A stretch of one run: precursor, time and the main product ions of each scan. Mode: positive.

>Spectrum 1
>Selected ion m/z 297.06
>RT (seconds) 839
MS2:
(62.9819,9%)
(100.0242,22%)
(117.0402,57%)
(119.0189,35%)
(128.9539,100%)
(135.0494,51%)
(140.0555,25%)
(143.0196,9%)
(145.0344,26%)
(158.0663,25%)
(161.0308,27%)
(163.0458,9%)
(168.0514,28%)
(184.0460,45%)
(189.0241,39%)
(207.0350,10%)
(210.0253,11%)
(212.0403,31%)

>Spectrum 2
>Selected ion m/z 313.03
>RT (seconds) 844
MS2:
(56.9652,100%)
(71.9518,16%)
(74.9759,4%)
(84.9594,15%)
(98.9839,22%)
(102.9703,5%)
(116.9862,9%)
(133.0175,7%)
(134.9978,7%)
(143.0018,22%)
(161.0131,54%)
(162.9905,5%)
(177.0065,17%)
(179.0226,17%)
(205.0017,20%)
(223.0124,29%)
(248.9901,9%)
(267.0014,17%)

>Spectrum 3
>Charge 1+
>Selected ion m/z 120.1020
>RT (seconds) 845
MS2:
(56.0497,6%)
(58.0655,21%)
(74.0601,8%)
(84.0809,58%)
(102.0910,100%)
(120.1025,36%)

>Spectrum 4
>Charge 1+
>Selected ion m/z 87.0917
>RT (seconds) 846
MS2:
(53.0390,10%)
(58.0655,6%)
(70.0650,100%)
(87.0920,16%)

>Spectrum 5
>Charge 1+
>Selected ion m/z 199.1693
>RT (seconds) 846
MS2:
(53.0023,8%)
(55.0548,14%)
(69.0700,100%)
(71.0492,2%)
(74.0964,3%)
(83.0858,3%)
(111.1164,63%)

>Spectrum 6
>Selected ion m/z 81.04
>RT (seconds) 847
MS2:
(53.9977,31%)
(54.0343,100%)
(77.1103,5%)

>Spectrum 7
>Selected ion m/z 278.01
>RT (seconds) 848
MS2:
(62.9819,9%)
(87.1073,7%)
(132.9868,98%)
(147.0041,12%)
(173.9051,6%)
(236.9979,100%)
(254.9955,7%)

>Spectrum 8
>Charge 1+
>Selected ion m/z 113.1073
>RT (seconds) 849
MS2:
(53.0389,5%)
(55.0546,2%)
(56.0497,2%)
(58.0655,9%)
(70.0650,100%)
(72.0810,7%)
(79.0538,3%)
(81.0571,6%)
(94.0649,3%)
(95.0600,2%)
(96.0809,64%)
(113.1070,40%)

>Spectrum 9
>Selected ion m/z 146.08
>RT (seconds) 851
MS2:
(58.0655,3%)
(60.0447,3%)
(62.9294,100%)
(81.0336,4%)
(82.0652,3%)
(83.0492,3%)
(86.0604,21%)
(107.0708,3%)
(121.9664,44%)
(122.9696,37%)
(128.0699,5%)
(134.0006,3%)

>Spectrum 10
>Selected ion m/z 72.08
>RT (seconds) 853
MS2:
(53.0389,1%)
(55.0547,19%)
(56.0497,2%)
(57.0574,13%)
(72.0810,100%)

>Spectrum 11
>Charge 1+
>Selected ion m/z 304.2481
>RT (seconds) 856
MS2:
(53.0024,6%)
(55.0544,14%)
(69.0701,84%)
(83.0859,4%)
(111.1164,100%)
(164.9200,4%)
(199.1685,13%)

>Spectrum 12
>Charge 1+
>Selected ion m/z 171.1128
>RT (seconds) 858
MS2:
(55.0546,9%)
(57.0573,10%)
(72.0446,20%)
(72.0810,15%)
(83.0851,2%)
(84.0809,10%)
(86.0967,2%)
(89.0707,9%)
(100.1124,11%)
(108.0804,13%)
(111.0919,3%)
(114.8531,2%)
(125.1076,100%)
(154.0867,4%)
(164.1613,2%)
(171.1131,76%)

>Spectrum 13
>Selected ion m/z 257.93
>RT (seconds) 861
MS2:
(72.0804,9%)
(142.9386,68%)
(212.0959,35%)
(213.0984,100%)

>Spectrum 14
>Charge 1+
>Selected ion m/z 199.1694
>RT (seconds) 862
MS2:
(53.0023,6%)
(55.0545,16%)
(69.0700,100%)
(71.0492,3%)
(74.0964,2%)
(83.0851,2%)
(111.1164,77%)
(158.1531,3%)

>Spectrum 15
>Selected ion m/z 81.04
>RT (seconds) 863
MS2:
(51.0646,5%)
(53.9977,13%)
(54.0342,100%)

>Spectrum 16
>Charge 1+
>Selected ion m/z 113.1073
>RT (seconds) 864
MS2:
(53.0389,8%)
(56.0497,2%)
(58.0655,10%)
(70.0650,100%)
(72.0810,4%)
(79.0544,3%)
(81.0571,9%)
(95.0600,3%)
(96.0808,61%)
(113.1068,33%)

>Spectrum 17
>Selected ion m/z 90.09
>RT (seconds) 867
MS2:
(55.0547,5%)
(70.0650,11%)
(72.0810,100%)
(90.0912,48%)

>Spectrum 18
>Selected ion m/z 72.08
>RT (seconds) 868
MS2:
(53.0389,1%)
(55.0547,22%)
(56.0498,1%)
(57.0574,12%)
(72.0810,100%)

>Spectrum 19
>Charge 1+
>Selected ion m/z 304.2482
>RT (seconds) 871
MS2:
(53.0027,5%)
(55.0544,10%)
(69.0700,72%)
(83.0858,2%)
(111.1164,100%)
(199.1682,13%)

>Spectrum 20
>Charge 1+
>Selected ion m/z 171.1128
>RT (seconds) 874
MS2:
(55.0546,5%)
(57.0573,9%)
(72.0445,24%)
(72.0811,17%)
(83.0850,3%)
(84.0809,5%)
(89.0707,10%)
(100.1115,3%)
(108.0804,5%)
(111.0919,14%)
(113.1068,4%)
(125.1075,100%)
(154.0866,2%)
(171.1133,73%)

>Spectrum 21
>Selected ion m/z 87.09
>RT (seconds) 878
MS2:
(53.0390,12%)
(58.0656,7%)
(70.0650,100%)
(87.0919,16%)

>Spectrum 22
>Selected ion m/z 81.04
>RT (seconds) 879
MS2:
(53.9954,5%)
(53.9977,39%)
(54.0342,100%)

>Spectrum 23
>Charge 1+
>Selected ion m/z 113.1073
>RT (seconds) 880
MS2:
(53.0389,3%)
(56.0498,6%)
(58.0656,11%)
(70.0650,100%)
(72.0805,6%)
(79.0538,5%)
(80.0491,2%)
(81.0572,7%)
(94.0649,2%)
(95.0601,2%)
(96.0810,70%)
(113.1070,33%)

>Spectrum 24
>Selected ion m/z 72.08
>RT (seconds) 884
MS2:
(53.0389,1%)
(55.0547,19%)
(56.0497,2%)
(57.0578,10%)
(72.0810,100%)

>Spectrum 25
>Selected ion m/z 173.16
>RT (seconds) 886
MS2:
(58.0650,7%)
(86.0960,100%)
(135.1034,8%)
(156.1388,32%)

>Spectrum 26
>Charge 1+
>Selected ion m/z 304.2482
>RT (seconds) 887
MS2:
(53.0028,7%)
(55.0548,12%)
(69.0700,74%)
(83.0851,3%)
(111.1164,100%)
(199.1685,10%)

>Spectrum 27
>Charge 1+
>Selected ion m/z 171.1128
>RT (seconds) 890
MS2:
(55.0546,5%)
(57.0573,13%)
(57.0696,3%)
(72.0447,29%)
(72.0806,20%)
(83.0858,6%)
(84.0809,7%)
(89.0707,12%)
(100.1115,4%)
(108.0804,15%)
(111.0919,18%)
(113.1069,4%)
(125.1077,100%)
(130.1585,3%)
(154.0867,4%)
(169.0268,3%)
(171.1133,91%)

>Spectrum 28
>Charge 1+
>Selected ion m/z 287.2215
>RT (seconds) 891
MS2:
(53.0026,5%)
(55.0546,12%)
(56.9614,4%)
(69.0699,98%)
(78.0488,5%)
(111.1174,100%)
(152.0018,5%)
(263.8271,6%)

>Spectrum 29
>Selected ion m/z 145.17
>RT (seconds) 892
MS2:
(58.0656,5%)
(62.9293,96%)
(97.0756,3%)
(100.1115,3%)
(103.9554,6%)
(121.9655,100%)

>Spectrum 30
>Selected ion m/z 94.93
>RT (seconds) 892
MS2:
(53.9978,100%)
(54.0342,51%)
(68.0496,8%)
(78.9160,5%)
(94.9292,23%)

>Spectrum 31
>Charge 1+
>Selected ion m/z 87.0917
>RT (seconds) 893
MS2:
(53.0390,12%)
(58.0656,6%)
(70.0650,100%)
(87.0919,17%)

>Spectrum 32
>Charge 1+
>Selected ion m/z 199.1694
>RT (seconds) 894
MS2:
(53.0026,10%)
(55.0547,19%)
(67.0544,3%)
(69.0700,100%)
(83.0858,2%)
(111.1173,67%)

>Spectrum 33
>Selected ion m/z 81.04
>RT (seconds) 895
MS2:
(53.9976,13%)
(54.0342,100%)

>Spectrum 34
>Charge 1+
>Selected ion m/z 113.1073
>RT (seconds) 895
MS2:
(53.0389,6%)
(56.0497,7%)
(58.0656,11%)
(70.0650,100%)
(72.0810,7%)
(79.0538,5%)
(81.0571,6%)
(94.0649,2%)
(96.0809,70%)
(113.1069,31%)

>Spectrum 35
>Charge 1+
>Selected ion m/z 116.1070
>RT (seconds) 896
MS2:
(55.0546,9%)
(56.0578,9%)
(58.0655,20%)
(59.0730,7%)
(70.0654,5%)
(72.0810,100%)
(73.0840,19%)
(74.0964,4%)
(75.0998,6%)
(98.0969,4%)
(116.1065,40%)

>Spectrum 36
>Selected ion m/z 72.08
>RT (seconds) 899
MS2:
(53.0389,1%)
(55.0547,19%)
(56.0497,2%)
(57.0578,11%)
(72.0810,100%)

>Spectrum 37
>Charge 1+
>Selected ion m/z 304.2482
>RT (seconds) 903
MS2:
(53.0024,5%)
(55.0548,10%)
(69.0700,71%)
(83.0859,4%)
(111.1164,100%)
(199.1684,11%)

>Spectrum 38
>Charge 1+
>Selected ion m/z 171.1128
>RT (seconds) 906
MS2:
(55.0543,10%)
(57.0573,10%)
(57.0749,2%)
(72.0445,30%)
(72.0811,17%)
(83.0858,4%)
(84.0809,6%)
(89.0707,14%)
(100.1124,10%)
(108.0804,12%)
(111.0919,11%)
(113.1069,3%)
(125.1077,100%)
(126.0916,2%)
(154.0849,3%)
(171.1133,83%)

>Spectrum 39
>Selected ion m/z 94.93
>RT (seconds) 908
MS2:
(53.9978,100%)
(54.0343,46%)
(68.0496,6%)
(94.9294,38%)

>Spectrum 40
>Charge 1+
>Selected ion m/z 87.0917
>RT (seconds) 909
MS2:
(53.0389,13%)
(58.0656,6%)
(70.0654,100%)
(87.0917,17%)

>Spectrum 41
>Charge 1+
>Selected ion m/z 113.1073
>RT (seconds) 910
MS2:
(53.0389,7%)
(56.0498,3%)
(58.0653,10%)
(68.0496,2%)
(70.0650,100%)
(72.0804,7%)
(79.0545,6%)
(80.0491,2%)
(81.0571,6%)
(95.0601,3%)
(96.0810,65%)
(113.1070,36%)

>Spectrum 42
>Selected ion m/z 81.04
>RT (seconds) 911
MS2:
(53.9977,27%)
(54.0343,100%)
(70.8989,5%)

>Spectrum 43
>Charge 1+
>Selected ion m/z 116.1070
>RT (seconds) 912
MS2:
(55.0542,1%)
(56.0577,1%)
(58.0656,44%)
(59.0731,20%)
(72.0811,22%)
(73.0841,5%)
(84.0809,1%)
(116.1066,100%)

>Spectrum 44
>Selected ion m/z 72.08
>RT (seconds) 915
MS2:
(53.0389,1%)
(55.0547,20%)
(56.0497,1%)
(57.0578,11%)
(72.0810,100%)

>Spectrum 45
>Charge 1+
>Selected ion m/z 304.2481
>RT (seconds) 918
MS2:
(53.0027,5%)
(55.0548,9%)
(69.0700,70%)
(83.0858,3%)
(111.1164,100%)
(199.1683,12%)

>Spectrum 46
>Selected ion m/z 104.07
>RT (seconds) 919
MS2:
(58.0655,100%)
(62.0602,49%)
(87.0556,12%)
(91.9709,6%)
(104.0711,13%)

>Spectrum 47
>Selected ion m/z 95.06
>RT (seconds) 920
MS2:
(53.9977,100%)
(54.0343,48%)
(68.0496,8%)
(90.0248,4%)
(95.0601,59%)

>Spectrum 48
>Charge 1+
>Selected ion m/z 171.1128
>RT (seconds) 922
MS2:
(55.0547,13%)
(57.0574,11%)
(67.0904,3%)
(69.9405,3%)
(72.0445,29%)
(72.0805,18%)
(74.0341,3%)
(83.0851,4%)
(84.0810,7%)
(89.0707,15%)
(100.1115,7%)
(108.0805,12%)
(111.0920,14%)
(113.1069,3%)
(125.1077,97%)
(126.0917,4%)
(154.0849,4%)
(171.1133,100%)

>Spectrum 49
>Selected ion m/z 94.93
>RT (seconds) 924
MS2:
(53.9977,100%)
(54.0343,39%)
(62.9127,4%)
(68.0496,8%)
(94.9291,81%)

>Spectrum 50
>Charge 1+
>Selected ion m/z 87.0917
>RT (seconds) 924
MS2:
(53.0389,12%)
(58.0656,7%)
(70.0649,100%)
(87.0918,17%)

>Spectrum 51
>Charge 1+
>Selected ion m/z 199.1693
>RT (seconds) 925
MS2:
(53.0026,8%)
(55.0547,14%)
(69.0700,100%)
(70.0649,2%)
(84.0809,2%)
(111.1174,60%)

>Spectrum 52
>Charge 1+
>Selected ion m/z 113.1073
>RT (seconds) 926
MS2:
(53.0389,2%)
(56.0497,3%)
(58.0655,9%)
(70.0649,100%)
(72.0809,10%)
(74.0963,35%)
(79.0544,3%)
(81.0571,7%)
(95.0600,3%)
(96.0807,61%)
(111.1164,5%)
(113.1068,44%)

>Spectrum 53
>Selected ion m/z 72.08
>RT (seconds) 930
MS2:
(53.0389,1%)
(55.0547,20%)
(56.0497,1%)
(57.0578,11%)
(72.0810,100%)

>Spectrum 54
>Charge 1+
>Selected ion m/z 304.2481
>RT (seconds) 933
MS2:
(53.0027,7%)
(55.0544,13%)
(69.0700,76%)
(83.0851,2%)
(111.1164,100%)
(199.1688,13%)

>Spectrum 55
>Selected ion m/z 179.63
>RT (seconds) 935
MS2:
(56.9651,100%)
(70.0649,5%)
(84.0808,7%)
(97.9909,11%)
(116.0021,14%)
(134.0124,4%)

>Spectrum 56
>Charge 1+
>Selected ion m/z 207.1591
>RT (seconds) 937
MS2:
(55.0547,13%)
(57.0700,28%)
(59.9491,5%)
(89.0595,100%)
(103.8661,6%)
(133.0859,12%)

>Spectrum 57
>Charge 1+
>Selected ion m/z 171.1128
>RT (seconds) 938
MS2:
(55.0547,6%)
(57.0574,6%)
(70.9981,2%)
(72.0445,28%)
(72.0810,16%)
(75.9496,3%)
(83.0858,3%)
(84.0810,12%)
(89.0707,7%)
(100.1125,3%)
(108.0805,10%)
(111.0918,19%)
(113.1069,6%)
(125.1076,100%)
(135.0604,3%)
(171.1133,93%)

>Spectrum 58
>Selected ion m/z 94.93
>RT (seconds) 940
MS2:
(53.9978,100%)
(54.0343,50%)
(68.0496,19%)
(94.9293,94%)

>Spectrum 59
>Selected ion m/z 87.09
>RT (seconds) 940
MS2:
(53.0389,12%)
(58.0655,6%)
(70.0654,100%)
(87.0918,16%)

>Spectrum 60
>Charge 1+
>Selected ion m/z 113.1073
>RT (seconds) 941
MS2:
(53.0389,4%)
(56.0498,4%)
(58.0655,14%)
(70.0650,100%)
(72.0811,14%)
(74.0964,52%)
(79.0545,2%)
(80.0498,4%)
(81.0571,7%)
(94.0649,2%)
(95.0609,3%)
(96.0808,68%)
(100.1125,2%)
(111.0920,2%)
(111.1175,7%)
(113.1068,43%)

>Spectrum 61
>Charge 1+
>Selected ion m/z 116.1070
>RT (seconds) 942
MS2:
(55.0542,3%)
(56.0577,3%)
(58.0656,41%)
(59.0731,21%)
(70.0654,1%)
(72.0805,35%)
(73.0839,8%)
(75.0998,3%)
(98.0960,1%)
(116.1066,100%)

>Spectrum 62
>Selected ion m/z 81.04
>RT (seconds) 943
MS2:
(53.9976,26%)
(54.0343,100%)

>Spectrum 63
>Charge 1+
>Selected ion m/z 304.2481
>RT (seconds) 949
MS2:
(53.0027,5%)
(55.0544,11%)
(69.0700,71%)
(83.0858,2%)
(111.1164,100%)
(199.1684,12%)

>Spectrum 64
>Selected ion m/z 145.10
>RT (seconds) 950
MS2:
(58.0656,4%)
(62.9293,100%)
(80.9396,2%)
(86.0967,2%)
(97.0757,4%)
(100.1113,3%)
(103.9550,6%)
(121.9668,97%)

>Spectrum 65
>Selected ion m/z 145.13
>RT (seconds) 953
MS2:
(58.0655,5%)
(62.9293,100%)
(86.0968,4%)
(97.0759,3%)
(100.1124,3%)
(103.9552,6%)
(121.9667,94%)

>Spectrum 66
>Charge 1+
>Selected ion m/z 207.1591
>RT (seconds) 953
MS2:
(55.0546,7%)
(57.0700,31%)
(89.0596,100%)
(89.8969,6%)
(101.0964,10%)
(133.0858,9%)
(151.0976,10%)
(165.1130,9%)
(182.1482,7%)

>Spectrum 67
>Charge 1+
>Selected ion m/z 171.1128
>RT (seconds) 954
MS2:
(55.0547,14%)
(57.0578,4%)
(66.9290,3%)
(72.0445,29%)
(72.0804,14%)
(75.8774,2%)
(80.9762,3%)
(83.0851,3%)
(84.0810,6%)
(89.0707,13%)
(100.1125,13%)
(108.0805,7%)
(111.0920,16%)
(113.1069,4%)
(118.0823,3%)
(125.1075,100%)
(140.1200,3%)
(171.1134,90%)

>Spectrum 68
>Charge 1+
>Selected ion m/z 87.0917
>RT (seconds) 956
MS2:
(53.0390,11%)
(58.0656,6%)
(70.0650,100%)
(87.0919,16%)

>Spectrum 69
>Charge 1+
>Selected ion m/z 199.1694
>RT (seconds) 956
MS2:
(53.0026,9%)
(55.0548,15%)
(67.0544,2%)
(69.0700,100%)
(83.0851,2%)
(111.1164,73%)

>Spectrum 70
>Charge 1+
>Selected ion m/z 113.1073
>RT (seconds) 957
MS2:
(53.0389,6%)
(56.0498,3%)
(58.0655,13%)
(70.0655,100%)
(72.0810,6%)
(79.0545,2%)
(81.0571,6%)
(95.0601,3%)
(96.0808,68%)
(113.1079,31%)

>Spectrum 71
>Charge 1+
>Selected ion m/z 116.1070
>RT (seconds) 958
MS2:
(55.0544,10%)
(56.0580,10%)
(58.0652,37%)
(59.0732,15%)
(70.0649,6%)
(72.0806,100%)
(73.0840,23%)
(74.0964,6%)
(75.0999,8%)
(98.0961,5%)
(116.1067,80%)

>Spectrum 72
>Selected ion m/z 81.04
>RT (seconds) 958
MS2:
(53.9977,12%)
(54.0343,100%)

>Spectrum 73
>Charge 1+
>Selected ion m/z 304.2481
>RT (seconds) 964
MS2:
(53.0025,6%)
(55.0544,12%)
(57.0700,2%)
(69.0700,72%)
(71.0492,2%)
(83.0851,3%)
(111.1164,100%)
(199.1680,12%)

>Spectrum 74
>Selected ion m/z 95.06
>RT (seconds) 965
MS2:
(53.9978,100%)
(54.0342,45%)
(65.9592,6%)
(68.0496,8%)
(95.0601,78%)

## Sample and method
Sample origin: Homo sapiens
Mass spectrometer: Q Exactive
Study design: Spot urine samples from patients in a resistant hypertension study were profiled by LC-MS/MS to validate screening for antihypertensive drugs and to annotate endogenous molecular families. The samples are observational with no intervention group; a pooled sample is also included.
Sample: method: pHILIC, Q Exactive, positive mode MS/MS; smoking: ExSmoker; material: urine; clinical group: resistant hypertension patients; extract: chloroform/methanol/water (1:3:1)
Study: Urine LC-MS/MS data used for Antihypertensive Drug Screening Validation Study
